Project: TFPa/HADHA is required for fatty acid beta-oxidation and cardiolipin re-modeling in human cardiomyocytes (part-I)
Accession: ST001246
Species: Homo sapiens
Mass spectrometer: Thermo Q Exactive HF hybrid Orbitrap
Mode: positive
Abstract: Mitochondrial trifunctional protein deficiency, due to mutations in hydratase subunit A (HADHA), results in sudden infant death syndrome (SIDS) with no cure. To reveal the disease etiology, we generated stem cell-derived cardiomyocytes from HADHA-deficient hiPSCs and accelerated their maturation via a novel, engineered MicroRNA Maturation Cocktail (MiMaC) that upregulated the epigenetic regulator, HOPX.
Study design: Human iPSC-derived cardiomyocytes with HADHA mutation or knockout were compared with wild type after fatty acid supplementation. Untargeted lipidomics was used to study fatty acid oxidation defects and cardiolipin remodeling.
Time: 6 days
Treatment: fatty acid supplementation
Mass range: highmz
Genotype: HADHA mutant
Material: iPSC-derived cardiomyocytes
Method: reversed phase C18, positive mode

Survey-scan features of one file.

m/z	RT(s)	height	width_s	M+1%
1713.0927	290	2.3e5	5	106
1523.1085	291	3.2e5	3	-
1485.1401	291	1.8e5	4	96
1566.4450	291	1.7e5	2	-
1561.6106	291	3.3e5	2	97
1566.5827	291	2.9e5	3	-
1444.0161	291	2.5e5	3	120
1591.5947	291	2.3e5	3	124
1717.1239	291	2.2e5	4	109
1513.1631	291	2.1e5	4	-
1587.6119	292	3.3e5	4	-
1579.5973	292	3.1e5	2	-
1208.8432	292	3.0e5	2	86
1941.3843	292	2.5e5	8	-
1977.8872	292	2.4e5	3	-
1966.3951	292	2.1e5	2	-
1978.3793	292	1.8e5	2	-
1541.5726	292	1.7e5	4	-
1664.0868	292	1.4e5	3	-
1554.5840	292	1.4e5	3	283
1601.6183	292	1.2e5	3	-
1615.6047	292	1.2e5	8	-
1476.0359	292	3.1e5	3	88
1511.0517	293	2.8e5	4	-
1537.5995	293	2.0e5	2	-
1530.5739	293	1.4e5	3	-
1569.5863	293	1.3e5	2	-
1582.5824	293	1.0e5	3	-
1502.0416	293	2.5e5	3	-
1463.1529	293	2.5e5	4	-
1961.3780	293	1.5e5	3	-
1959.3512	293	1.2e5	3	-
1595.5927	293	6.4e4	3	-
1560.0575	294	2.9e5	2	-
1209.8472	294	2.2e5	5	-
1625.0795	294	2.1e5	5	-
1651.0983	294	3.3e5	3	-
1627.0940	294	3.1e5	7	-
1963.3753	294	3.0e5	4	59
1478.1173	294	2.7e5	2	-
1937.3732	294	2.5e5	4	137
1588.6214	294	2.5e5	5	107
1949.3832	294	2.3e5	11	97
1950.8765	294	2.3e5	4	121
1987.3867	294	2.0e5	3	-
1975.3757	294	2.0e5	6	131
1944.3965	295	3.2e5	5	-
1496.0457	295	3.1e5	3	-
1967.9039	295	3.1e5	3	121
1516.4926	295	3.0e5	3	147
1967.3883	295	2.9e5	4	128
1947.3850	295	2.8e5	7	-
1973.3844	295	2.8e5	3	-
1941.8834	295	2.8e5	7	183
1980.3729	295	2.7e5	5	-
1952.3807	295	2.6e5	3	-
1912.3750	295	2.6e5	7	-
1962.8794	295	2.6e5	3	-
1905.8882	295	2.6e5	4	-
1517.8421	295	2.5e5	3	-
1593.5981	295	2.5e5	5	-
1975.9019	295	2.4e5	3	-
1976.8750	295	2.4e5	10	-
1585.1429	295	2.3e5	3	-
1517.4938	295	2.3e5	3	-
1954.3890	295	2.2e5	4	137
1948.8675	295	2.2e5	4	-
1973.8790	295	2.1e5	9	-
1958.3891	295	2.0e5	9	159
1925.8771	295	2.0e5	11	136
1547.5936	295	1.9e5	8	105
1603.6173	295	1.3e5	3	-
1971.8930	295	2.6e5	2	-
1937.8835	295	2.5e5	7	136
1935.8788	295	2.3e5	6	-
1928.8758	295	2.2e5	3	113
1914.3890	296	3.3e5	4	-
1945.8935	296	2.4e5	7	131
1489.1011	296	1.9e5	3	-
1488.1001	296	9.8e4	4	-
1906.4026	296	3.3e5	3	192
1948.3887	296	2.0e5	9	-
1533.5899	297	3.4e5	5	208
1522.6054	297	3.2e5	3	-
1567.6024	297	3.1e5	4	-
1933.8830	297	2.8e5	4	-
1535.5979	297	2.8e5	5	-
1573.5936	297	2.2e5	5	-
1946.9042	297	2.1e5	5	-
1940.3836	297	1.9e5	9	-
1901.8790	297	1.9e5	3	-
1928.3856	297	1.2e5	6	149
1912.8747	297	3.1e5	5	64
1554.6189	297	2.3e5	6	-
1581.5914	297	2.2e5	3	-
1450.0846	297	2.2e5	3	-
1579.6113	297	2.1e5	4	-
1921.8825	297	1.9e5	3	120
1944.8888	297	1.9e5	4	-
1923.3728	297	1.9e5	3	134
1951.8834	297	1.9e5	7	-
1561.0874	297	1.8e5	2	-
1961.8762	297	1.8e5	7	-
1909.3810	297	1.6e5	3	-
1640.0867	297	1.6e5	3	99
1237.7809	297	1.5e5	4	-
1974.8874	297	1.5e5	5	-
1946.8872	298	2.8e5	4	76
1626.0912	298	2.8e5	7	-
1592.6199	298	2.6e5	5	-
1967.3636	298	2.1e5	3	-
1594.6045	298	2.0e5	5	-
1605.1117	298	1.9e5	4	-
1628.0933	298	1.8e5	6	-
1945.3846	298	1.8e5	8	-
1571.5960	298	1.8e5	5	-
1988.3596	298	1.7e5	5	-
1916.3749	298	1.4e5	7	-
1531.5923	298	1.4e5	5	-
1601.6008	298	1.2e5	2	-
1644.1066	298	3.0e5	4	-
1542.5907	298	2.5e5	5	-
1934.8833	298	2.3e5	6	-
1502.1637	298	2.3e5	3	-
1977.3716	298	2.1e5	6	-
1936.3905	298	1.8e5	4	-
1969.8981	298	1.8e5	8	-
1214.8273	298	1.7e5	2	-
1672.1432	298	1.3e5	4	-
1605.6025	298	1.2e5	4	-
1980.8637	298	1.2e5	4	-
1215.3274	298	1.1e5	4	-
1611.5884	298	1.1e5	5	123
1202.3199	298	1.0e5	4	126
1626.6005	298	9.9e4	2	-
1583.1166	299	3.3e5	7	-
1478.1209	299	3.3e5	5	100
1972.3731	299	2.5e5	6	-
1488.0430	299	2.4e5	2	84
1972.8896	299	2.1e5	8	-
1934.3710	299	2.0e5	5	-
1940.8747	299	1.7e5	4	-
1936.8890	299	1.6e5	8	-
1965.3562	299	1.6e5	5	-
1985.3762	299	1.4e5	4	-
1990.8613	299	1.3e5	4	-
1234.8123	299	1.2e5	2	-
1666.0898	299	1.1e5	3	-
1599.5789	299	8.5e4	3	-
1502.0161	300	3.3e5	3	93
1555.6086	300	3.1e5	5	103
1939.3771	300	2.3e5	5	-
1959.3768	300	1.9e5	4	119
1558.5983	300	1.8e5	3	-
1210.8575	300	1.6e5	4	-
1974.3722	300	1.5e5	5	-
1613.0919	300	1.3e5	4	-
1996.3788	300	1.2e5	4	-
1649.1057	300	1.1e5	3	157
1236.8226	300	1.0e5	2	-
1623.5930	300	8.7e4	3	-
1949.8877	300	2.6e5	3	-
1546.5844	300	2.4e5	3	-
1938.8830	300	2.3e5	9	-
1964.8742	300	2.0e5	3	70
1619.6128	300	2.0e5	4	75
1952.8691	300	1.9e5	5	101
1606.6048	300	1.8e5	4	91
1970.8801	300	1.8e5	4	-
1603.0762	300	1.7e5	3	-
1227.8316	300	1.6e5	3	94
1916.8513	300	1.5e5	4	-
1203.3308	300	1.5e5	3	79
1568.4632	300	1.5e5	2	97
1460.0624	300	1.4e5	3	72
1617.0799	300	1.4e5	2	-
1232.8132	300	1.3e5	4	92
1981.8977	300	1.3e5	3	-
1984.8619	300	1.3e5	3	124
1971.3739	300	1.2e5	4	-
1925.3468	300	1.1e5	3	-
1534.5755	300	1.1e5	3	-
1613.5973	300	1.1e5	5	-
1928.3590	300	1.0e5	3	149
1640.6024	300	8.7e4	3	-
1616.6105	300	8.6e4	3	-
1580.1440	301	3.5e5	3	111
1608.1048	301	1.9e5	5	-
1937.8494	301	1.6e5	2	-
1494.0536	301	1.6e5	3	104
1548.5825	301	1.3e5	3	-
1596.6010	301	1.2e5	3	74
1988.8613	301	1.1e5	9	83
1643.0932	301	1.1e5	3	-
1986.3837	301	1.1e5	3	128
1976.3460	301	1.0e5	3	-
1562.5708	301	9.4e4	7	-
1458.0460	301	8.9e4	3	-
1224.8187	301	8.2e4	5	-
1615.1479	301	3.2e5	6	-
